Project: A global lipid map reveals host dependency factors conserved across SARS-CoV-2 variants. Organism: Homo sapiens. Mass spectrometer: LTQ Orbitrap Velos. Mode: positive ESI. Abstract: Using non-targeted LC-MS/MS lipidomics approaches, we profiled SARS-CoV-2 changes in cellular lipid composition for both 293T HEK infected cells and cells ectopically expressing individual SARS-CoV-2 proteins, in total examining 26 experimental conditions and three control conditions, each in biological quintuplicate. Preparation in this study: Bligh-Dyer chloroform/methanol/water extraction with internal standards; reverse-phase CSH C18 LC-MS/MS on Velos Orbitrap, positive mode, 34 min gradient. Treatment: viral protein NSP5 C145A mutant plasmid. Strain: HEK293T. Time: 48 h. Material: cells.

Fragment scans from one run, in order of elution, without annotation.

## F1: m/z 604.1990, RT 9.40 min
500.4332,100|405.4662,60|526.1747,13|327.2096,4|135.9933,3|404.7983,2

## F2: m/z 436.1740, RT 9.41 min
332.2031,100|417.3632,30|418.3686,25|301.2614,16|358.1872,15|268.2792,14|394.4481,10|124.9892,8|184.0804,6|419.3553,6

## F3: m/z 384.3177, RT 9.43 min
301.2406,100|300.2626,30|302.2386,6|159.1033,4|173.1618,3|174.1883,3|160.1718,2|259.3232,2

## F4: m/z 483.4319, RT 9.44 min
465.3486,100|425.4094,15|342.3741,12|370.7137,9|466.3831,9|316.3529,7|385.3253,7|362.4427,7|401.4060,6|447.4518,6

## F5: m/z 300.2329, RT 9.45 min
282.2505,100|159.1643,87|255.1572,62|173.0533,50|241.2141,20|268.2790,20|265.2399,14|223.2009,12|283.2563,12|258.2752,7

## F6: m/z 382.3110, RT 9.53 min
300.2475,100|257.2941,44|364.3468,26|363.4314,14|301.3647,13|159.1277,12|365.3773,10|173.1681,10|347.3069,9|279.2831,8

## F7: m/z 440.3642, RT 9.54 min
422.4401,100|421.4994,34|398.4911,25|273.2661,16|353.2677,14|423.3678,13|394.4655,10|396.3079,8|341.2788,8|274.0983,7

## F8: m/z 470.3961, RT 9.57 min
461.3813,100|452.4004,61|308.3698,47|462.0045,24|303.3582,24|412.3641,22|451.4265,17|304.2693,9|428.4161,9|383.2951,9

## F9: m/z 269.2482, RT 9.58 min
251.1601,100|137.0626,33|187.1613,29|205.2549,24|99.9819,24|97.1357,16|235.1311,15|225.2021,13|147.1869,11|239.1935,10

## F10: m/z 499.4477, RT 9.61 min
481.4328,100|499.4411,19|480.4113,18|441.4688,13|412.3595,11|482.1806,9|463.2191,9|453.4933,8|411.6552,5|447.4569,5

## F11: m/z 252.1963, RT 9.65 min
234.1674,100|100.0798,66|152.1232,45|170.0701,34|109.1100,18|153.1579,15|135.1194,11|98.0893,7|107.1203,3|172.1135,2

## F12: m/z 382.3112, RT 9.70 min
364.2887,100|363.2381,91|365.3464,47|300.2006,45|340.3075,20|353.3303,16|299.2970,13|354.3463,13|339.3610,12|322.2901,11

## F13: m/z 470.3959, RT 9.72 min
452.3729,100|453.2706,37|311.2591,33|303.3585,27|451.3682,23|442.3831,20|428.3645,17|283.3158,14|383.3223,13|412.4104,13

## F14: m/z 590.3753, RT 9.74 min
573.3932,100|572.4254,19|532.3989,17|503.4550,6|571.5762,6|531.4723,5|485.4157,4|291.2120,4|447.2352,4|530.4980,2

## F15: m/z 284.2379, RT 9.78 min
266.2300,100|267.1934,59|100.0473,22|248.2906,19|256.2068,18|249.2533,17|241.2281,10|265.1909,9|202.1975,9|240.2659,8

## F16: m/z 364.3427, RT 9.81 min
347.3088,100|346.3212,50|272.2901,16|290.3123,10|282.2525,7|336.3409,7|248.2322,5|345.3812,4|332.2618,3|308.1803,3

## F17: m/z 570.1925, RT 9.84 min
105.0700,100|570.1924,18|403.2060,16|466.1295,11|167.9939,8

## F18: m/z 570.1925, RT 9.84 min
466.2180,100|403.2434,77|552.4222,23|551.4483,17|167.9988,8|421.2324,6|512.3997,5|553.5202,5|465.4394,3|511.4973,3

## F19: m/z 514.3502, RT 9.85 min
495.4382,100|496.4469,70|456.3226,59|347.2037,16|427.3405,12|454.3055,7|497.4100,7|461.4604,6|477.4343,5|468.4508,5

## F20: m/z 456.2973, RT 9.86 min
362.4261,100|297.2654,73|396.3604,68|374.2992,50|438.4047,34|437.4810,25|100.0894,17|357.2084,13|439.3167,10|398.3782,8

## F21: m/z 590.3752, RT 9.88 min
573.4202,100|572.4668,32|532.4065,19|571.7529,16|291.3087,6|503.4799,5|531.4707,5|447.2775,4|530.4658,4|574.1700,3

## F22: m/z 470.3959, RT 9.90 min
308.2893,100|452.3708,96|303.2480,43|412.3365,41|451.4013,24|442.3972,20|410.3914,20|428.3583,18|297.2424,14|253.2448,14

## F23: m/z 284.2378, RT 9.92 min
266.2428,100|100.1337,59|267.1976,47|238.2535,39|256.1007,37|202.1111,18|249.2886,16|185.0716,12|265.3270,10|184.2090,8

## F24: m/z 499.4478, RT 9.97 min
481.4030,100|480.4541,16|441.3060,15|362.3321,12|412.3629,10|439.3832,7|482.3446,6|411.2743,6|463.3901,6|453.3933,6

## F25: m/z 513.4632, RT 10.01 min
495.4667,100|496.4559,25|494.5056,13|477.4671,8|455.4578,8|461.5116,5|481.4205,5|346.3777,4|431.0480,4|426.4827,4

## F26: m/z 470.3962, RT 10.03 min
452.4059,100|311.3683,93|308.3421,69|412.4796,63|268.3000,24|303.3607,23|294.2459,14|280.2750,14|435.3197,13|168.0038,13

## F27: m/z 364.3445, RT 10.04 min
272.3112,100|290.3307,70|346.3762,58|345.3636,23|254.3047,23|271.3387,21|253.3047,8|289.3265,6|270.3294,3

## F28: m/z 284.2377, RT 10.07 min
267.3026,100|266.3104,97|249.2247,48|240.2656,48|265.3250,35|227.2745,27|188.1515,21|199.1353,19|184.1671,17|228.2446,16

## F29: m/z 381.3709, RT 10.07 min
363.2432,100|364.3245,53|233.1642,14|292.3180,10|339.4002,10|323.1520,8|353.3702,7|335.3726,7|321.3436,6|255.3007,6

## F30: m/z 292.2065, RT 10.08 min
250.0761,100|210.1187,94|196.1103,67|222.0936,60|236.1686,56|273.3333,19|208.0953,16|221.2216,16|274.3017,15|264.2379,14
